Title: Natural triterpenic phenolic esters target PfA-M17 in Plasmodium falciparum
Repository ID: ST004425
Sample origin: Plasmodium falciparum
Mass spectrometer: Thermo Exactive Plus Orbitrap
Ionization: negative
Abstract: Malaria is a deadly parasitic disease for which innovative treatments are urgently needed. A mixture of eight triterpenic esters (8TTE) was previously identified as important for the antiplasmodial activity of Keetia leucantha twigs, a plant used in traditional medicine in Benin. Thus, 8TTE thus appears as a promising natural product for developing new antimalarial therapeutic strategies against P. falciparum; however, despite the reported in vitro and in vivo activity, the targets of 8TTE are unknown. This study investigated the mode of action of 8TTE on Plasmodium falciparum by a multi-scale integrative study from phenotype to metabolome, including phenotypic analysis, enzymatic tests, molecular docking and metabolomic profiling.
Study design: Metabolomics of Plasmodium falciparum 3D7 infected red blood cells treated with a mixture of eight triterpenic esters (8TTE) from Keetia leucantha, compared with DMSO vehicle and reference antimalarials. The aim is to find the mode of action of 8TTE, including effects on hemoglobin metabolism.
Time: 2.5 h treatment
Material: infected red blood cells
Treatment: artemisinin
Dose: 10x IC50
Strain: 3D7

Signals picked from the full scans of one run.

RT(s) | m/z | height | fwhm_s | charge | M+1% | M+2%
722 | 141.017 | 4.7e6 | 3 | - | - | -
722 | 361.100 | 1.1e6 | 6 | 1 | 13 | -
722 | 243.062 | 6.2e5 | 6 | 1 | 10 | -
724 | 133.014 | 2.6e6 | 5 | - | - | -
724 | 230.176 | 1.8e6 | 38 | 1 | 13 | -
725 | 158.118 | 1.9e6 | 33 | 1 | 10 | -
725 | 251.051 | 9.5e5 | 13 | 1 | 10 | -
725 | 389.167 | 5.6e5 | 6 | 1 | 15 | -
726 | 232.119 | 2.9e6 | 45 | 1 | 11 | -
726 | 260.150 | 2.7e6 | 34 | - | - | -
726 | 121.029 | 2.6e6 | 2 | 1 | 10 | -
726 | 263.149 | 2.3e6 | 38 | - | - | -
726 | 216.160 | 1.8e6 | 27 | 1 | 12 | -
726 | 172.098 | 1.6e6 | 93 | 1 | 9 | -
726 | 235.118 | 1.6e6 | 72 | - | - | -
726 | 149.062 | 1.0e6 | 61 | 1 | 7 | -
726 | 279.082 | 9.3e5 | 12 | 1 | 12 | -
726 | 375.115 | 7.1e5 | 7 | 1 | 14 | -
726 | 296.184 | 6.3e5 | 13 | - | - | -
726 | 178.080 | 5.7e5 | 24 | 1 | 16 | -
727 | 228.196 | 9.6e5 | 38 | - | - | -
727 | 358.125 | 9.0e5 | 12 | - | - | -
727 | 174.113 | 6.4e5 | 89 | 1 | 10 | -
727 | 121.029 | 3.3e6 | 5 | 1 | 8 | -
728 | 247.057 | 3.9e6 | 3 | - | - | -
728 | 134.017 | 2.3e6 | 2 | - | - | -
729 | 115.003 | 3.2e6 | 2 | - | - | -
729 | 472.168 | 8.1e5 | 9 | 1 | 23 | -
729 | 229.046 | 6.9e5 | 8 | 1 | 9 | -
732 | 215.017 | 1.8e6 | 8 | 1 | 7 | -
732 | 275.021 | 2.1e6 | 5 | 1 | 7 | -
733 | 191.092 | 2.4e6 | 7 | - | - | -
733 | 243.048 | 1.5e6 | 8 | - | - | -
733 | 267.035 | 7.5e5 | 5 | 1 | 10 | -
733 | 147.030 | 2.3e6 | 2 | - | - | -
733 | 289.017 | 1.2e6 | 5 | 1 | 9 | -
734 | 332.146 | 8.5e5 | 6 | 1 | 16 | -
735 | 152.071 | 1.1e6 | 6 | 1 | 9 | -
736 | 356.103 | 2.0e6 | 6 | 1 | 14 | 5
737 | 197.079 | 4.6e6 | 3 | - | - | -
737 | 173.081 | 4.6e6 | 2 | - | - | -
738 | 129.019 | 3.5e6 | 6 | 1 | 5 | -
738 | 247.174 | 8.8e5 | 49 | - | - | -
740 | 261.134 | 4.1e6 | 24 | - | - | -
740 | 273.065 | 5.8e5 | 23 | 1 | 12 | -
741 | 216.160 | 1.4e6 | 18 | - | - | -
741 | 170.051 | 1.1e6 | 27 | - | - | -
741 | 209.058 | 7.9e5 | 45 | - | - | -
741 | 145.050 | 7.4e5 | 10 | - | - | -
742 | 200.165 | 2.4e6 | 66 | - | - | -
742 | 235.118 | 1.6e6 | 46 | 1 | 13 | -
742 | 230.176 | 1.2e6 | 48 | - | - | -
743 | 158.118 | 2.0e6 | 36 | - | - | -
743 | 245.139 | 1.3e6 | 77 | - | - | -
743 | 229.192 | 1.2e6 | 25 | - | - | -
743 | 251.051 | 9.2e5 | 23 | 1 | 11 | -
743 | 279.082 | 8.5e5 | 20 | 1 | 12 | -
743 | 317.244 | 7.2e5 | 24 | - | - | -
743 | 390.286 | 5.7e5 | 34 | - | - | -
743 | 194.095 | 5.6e5 | 24 | 1 | 9 | -
744 | 289.213 | 1.6e6 | 28 | 1 | 15 | -
744 | 219.143 | 9.7e5 | 36 | - | - | -
744 | 234.134 | 6.5e5 | 73 | - | - | -
744 | 261.055 | 9.5e5 | 6 | 1 | 9 | -
745 | 138.056 | 5.0e6 | 2 | - | - | -
745 | 245.114 | 5.5e5 | 6 | 1 | 12 | -
746 | 240.160 | 7.4e5 | 14 | - | - | -
746 | 173.081 | 5.5e6 | 11 | - | - | -
746 | 217.108 | 1.9e6 | 110 | 1 | 12 | -
747 | 141.055 | 1.3e6 | 14 | 1 | 9 | -
747 | 123.032 | 2.2e6 | 6 | 1 | 7 | -
747 | 264.048 | 9.3e5 | 6 | 1 | 13 | -
748 | 443.124 | 1.1e6 | 5 | 1 | 16 | -
748 | 365.098 | 7.7e5 | 4 | 1 | 18 | -
748 | 236.023 | 1.1e6 | 5 | 1 | 10 | 5
750 | 302.099 | 3.0e6 | 6 | 1 | 11 | -
752 | 173.081 | 5.6e6 | 6 | - | - | -
752 | 177.022 | 1.2e6 | 5 | 1 | 6 | -
752 | 273.095 | 6.6e5 | 12 | 1 | 12 | -
752 | 185.043 | 5.8e5 | 24 | - | - | -
753 | 200.165 | 4.0e6 | 27 | - | - | -
753 | 373.307 | 1.1e6 | 25 | - | - | -
754 | 152.071 | 1.4e6 | 5 | 1 | 8 | -
754 | 296.184 | 8.6e5 | 22 | 1 | 13 | -
754 | 160.025 | 3.1e6 | 5 | - | - | -
757 | 223.020 | 5.6e5 | 37 | - | - | -
758 | 174.040 | 3.5e6 | 6 | 1 | 7 | -
758 | 236.023 | 1.3e6 | 5 | 1 | 8 | 4
758 | 362.120 | 8.2e5 | 5 | 1 | 14 | -
759 | 160.025 | 4.5e6 | 10 | 1 | 6 | 1
760 | 173.081 | 4.9e6 | 8 | - | - | -
761 | 343.075 | 9.5e5 | 6 | 1 | 12 | -
761 | 523.152 | 1.2e6 | 4 | 1 | 16 | -
761 | 159.066 | 9.9e5 | 39 | - | - | -
761 | 145.050 | 7.8e5 | 8 | 1 | 8 | -
761 | 537.168 | 6.9e5 | 4 | 1 | 19 | -
763 | 177.076 | 3.4e6 | 7 | - | - | -
763 | 440.251 | 6.9e5 | 6 | 1 | 20 | -
766 | 245.114 | 2.1e6 | 5 | 1 | 11 | -
766 | 257.078 | 9.2e5 | 5 | 1 | 11 | -
766 | 227.103 | 6.8e5 | 6 | 1 | 9 | -
766 | 341.244 | 6.8e5 | 42 | - | - | -
768 | 243.062 | 2.8e6 | 5 | 1 | 10 | -
768 | 334.089 | 5.4e5 | 6 | 1 | 14 | -
769 | 359.255 | 1.4e6 | 21 | 1 | 20 | -
769 | 335.210 | 7.2e5 | 17 | 1 | 17 | 31
769 | 145.014 | 1.5e6 | 2 | - | - | -
769 | 261.055 | 1.1e6 | 5 | 1 | 10 | -
770 | 173.081 | 4.8e6 | 8 | - | - | -
770 | 261.134 | 2.7e6 | 18 | - | - | -
772 | 349.026 | 7.9e5 | 7 | 1 | 12 | -
772 | 259.129 | 9.8e5 | 5 | 1 | 12 | -
773 | 232.046 | 2.4e6 | 5 | 1 | 9 | -
773 | 166.996 | 1.8e6 | 6 | 1 | 7 | -
773 | 227.017 | 5.3e5 | 6 | - | - | -
774 | 376.136 | 3.5e6 | 5 | 1 | 16 | -
774 | 313.017 | 9.3e5 | 5 | 1 | 11 | -
774 | 245.077 | 2.6e6 | 6 | 1 | 11 | -
774 | 218.067 | 2.4e6 | 6 | 1 | 11 | -
774 | 147.066 | 1.0e6 | 14 | - | - | -
777 | 244.191 | 3.6e6 | 16 | 1 | 15 | -
777 | 143.071 | 1.2e6 | 7 | 1 | 9 | -
777 | 256.191 | 1.0e6 | 10 | 1 | 14 | -
777 | 115.040 | 7.1e5 | 12 | - | - | -
777 | 145.087 | 2.5e6 | 8 | 1 | 9 | -
777 | 117.056 | 1.8e6 | 10 | 1 | 6 | -
777 | 202.108 | 1.3e6 | 6 | - | - | -
777 | 157.050 | 8.1e5 | 5 | 1 | 6 | -
777 | 143.035 | 7.3e5 | 4 | 1 | 8 | -
778 | 316.114 | 7.6e5 | 5 | 1 | 15 | -
778 | 175.024 | 5.9e5 | 4 | - | - | -
779 | 246.061 | 9.6e5 | 3 | 1 | 11 | -
781 | 306.066 | 4.9e6 | 7 | 2 | 24 | -
783 | 177.077 | 6.4e5 | 5 | - | - | -
785 | 141.017 | 3.0e6 | 5 | - | - | -
785 | 275.088 | 2.2e6 | 5 | 1 | 10 | -
785 | 633.125 | 1.0e6 | 12 | 1 | 26 | 10
785 | 141.092 | 6.1e5 | 35 | - | - | -
786 | 145.087 | 1.7e6 | 8 | - | - | -
786 | 117.055 | 7.3e5 | 10 | - | - | -
787 | 228.051 | 8.7e5 | 5 | - | - | -
787 | 160.025 | 7.2e5 | 10 | 1 | 6 | -
787 | 417.198 | 6.6e5 | 5 | 1 | 16 | -
788 | 133.014 | 8.1e5 | 14 | - | - | -
788 | 554.122 | 2.5e6 | 6 | 1 | 21 | 9
789 | 265.082 | 2.4e6 | 2 | 1 | 14 | -
789 | 202.108 | 1.9e6 | 6 | 1 | 11 | -
789 | 177.076 | 1.6e6 | 32 | 1 | 8 | -
789 | 191.019 | 1.4e6 | 3 | - | - | -
789 | 289.221 | 7.4e5 | 5 | - | - | -
789 | 141.017 | 3.9e6 | 8 | 1 | 6 | 1
789 | 173.081 | 3.8e6 | 9 | - | - | -
789 | 143.071 | 2.3e6 | 8 | 1 | 9 | -
789 | 217.108 | 1.4e6 | 36 | - | - | -
789 | 262.129 | 9.9e5 | 13 | 1 | 13 | -
789 | 187.097 | 7.4e5 | 6 | 1 | 10 | -
790 | 169.048 | 5.2e6 | 13 | 1 | 7 | 1
790 | 261.134 | 1.8e6 | 21 | 1 | 14 | 7
790 | 145.050 | 1.2e6 | 8 | 1 | 7 | 5
790 | 197.079 | 1.1e6 | 16 | 1 | 9 | -
790 | 200.165 | 9.5e5 | 32 | - | - | -
790 | 232.118 | 8.9e5 | 31 | - | - | -
790 | 112.985 | 7.8e5 | 9 | - | - | -
791 | 159.066 | 3.4e6 | 9 | 1 | 8 | -
791 | 246.170 | 1.3e6 | 30 | - | - | -
791 | 290.160 | 6.4e5 | 12 | 1 | 13 | -
791 | 263.149 | 6.4e5 | 27 | 1 | 15 | -
791 | 238.085 | 6.3e5 | 9 | 1 | 11 | 34
791 | 288.217 | 5.1e6 | 12 | 1 | 15 | 1
791 | 276.198 | 9.1e5 | 23 | 1 | 13 | 8
791 | 158.082 | 6.7e5 | 7 | 1 | 8 | -
792 | 191.019 | 5.0e6 | 3 | - | - | -
792 | 173.081 | 3.8e6 | 31 | - | - | -
792 | 260.150 | 6.0e5 | 31 | - | - | -
792 | 258.207 | 2.7e6 | 9 | - | - | -
792 | 360.048 | 6.2e5 | 5 | 1 | 11 | -
793 | 129.019 | 3.4e6 | 7 | - | - | -
793 | 473.134 | 1.1e6 | 6 | 1 | 17 | -
794 | 382.100 | 3.7e6 | 5 | 1 | 16 | 2
794 | 364.081 | 1.1e6 | 5 | 1 | 14 | -
795 | 217.002 | 7.1e5 | 30 | 1 | 9 | -
795 | 219.087 | 6.2e5 | 27 | - | - | -
795 | 205.035 | 1.1e6 | 6 | 1 | 10 | -
796 | 141.017 | 3.6e6 | 8 | - | - | -
796 | 376.043 | 7.1e5 | 5 | 1 | 11 | -
797 | 161.082 | 3.3e6 | 5 | - | - | -
797 | 174.956 | 2.4e6 | 12 | - | - | -
798 | 316.151 | 1.0e6 | 6 | 1 | 14 | -
798 | 217.016 | 7.2e5 | 12 | - | - | -
799 | 141.017 | 3.1e6 | 4 | - | - | -
799 | 417.162 | 5.8e5 | 8 | 1 | 19 | -
799 | 173.009 | 1.3e6 | 7 | 1 | 7 | -
799 | 111.009 | 5.8e5 | 9 | - | - | -
800 | 245.077 | 6.2e5 | 5 | 1 | 12 | -
800 | 218.139 | 2.6e6 | 5 | - | - | -
801 | 161.082 | 4.3e6 | 5 | 1 | 8 | -
802 | 174.956 | 4.2e6 | 5 | - | - | -
802 | 191.024 | 7.1e5 | 6 | - | - | -
802 | 190.054 | 3.3e6 | 4 | 1 | 5 | 3
802 | 115.003 | 1.4e6 | 2 | - | - | -
